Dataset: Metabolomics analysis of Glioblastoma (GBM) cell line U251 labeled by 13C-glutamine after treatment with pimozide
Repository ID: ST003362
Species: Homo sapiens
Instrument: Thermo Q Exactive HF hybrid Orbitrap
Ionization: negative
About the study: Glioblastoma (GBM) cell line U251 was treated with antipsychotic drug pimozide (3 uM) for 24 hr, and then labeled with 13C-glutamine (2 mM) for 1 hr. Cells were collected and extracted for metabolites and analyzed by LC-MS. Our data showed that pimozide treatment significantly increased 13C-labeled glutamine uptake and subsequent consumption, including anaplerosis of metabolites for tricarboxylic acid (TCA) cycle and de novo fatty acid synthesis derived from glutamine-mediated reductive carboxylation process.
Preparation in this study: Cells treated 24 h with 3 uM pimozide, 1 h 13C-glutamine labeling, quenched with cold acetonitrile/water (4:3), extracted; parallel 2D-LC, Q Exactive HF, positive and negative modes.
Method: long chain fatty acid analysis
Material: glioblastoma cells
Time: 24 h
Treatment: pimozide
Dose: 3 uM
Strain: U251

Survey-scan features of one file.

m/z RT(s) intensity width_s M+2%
346.180 688 9.6e4 2 -
687.351 688 1.9e5 2 -
180.420 688 1.5e5 3 -
418.355 688 1.2e5 2 -
433.204 688 9.1e4 1 -
404.151 688 1.4e5 3 -
379.147 688 1.2e5 3 -
383.292 689 3.3e5 3 -
437.025 689 9.0e4 1 -
537.302 689 2.5e5 12 -
410.236 689 1.8e5 4 -
386.177 689 1.7e5 3 -
319.228 689 1.5e5 3 -
475.267 689 1.1e5 8 -
329.235 689 1.0e5 4 -
636.225 689 8.5e4 3 -
541.258 689 1.8e5 11 -
391.183 689 9.2e4 3 -
612.254 689 8.6e4 7 -
293.179 689 3.1e5 7 -
451.328 689 5.8e5 3 -
465.344 689 5.2e5 3 -
328.231 689 3.7e5 11 -
377.292 689 1.4e5 2 -
728.438 690 1.6e5 2 -
391.306 690 1.3e5 3 -
405.322 690 8.8e4 2 -
423.009 690 8.3e4 1 -
742.451 690 1.1e5 2 -
640.362 690 8.0e4 2 -
255.197 690 2.3e5 3 -
336.193 690 1.1e5 4 -
405.018 690 8.3e4 3 -
604.361 690 8.7e4 2 -
335.190 690 5.6e5 4 -
567.349 691 1.9e5 2 -
519.127 691 7.6e4 2 -
434.237 691 2.6e5 5 -
504.309 691 2.7e5 3 -
620.358 691 1.0e5 2 -
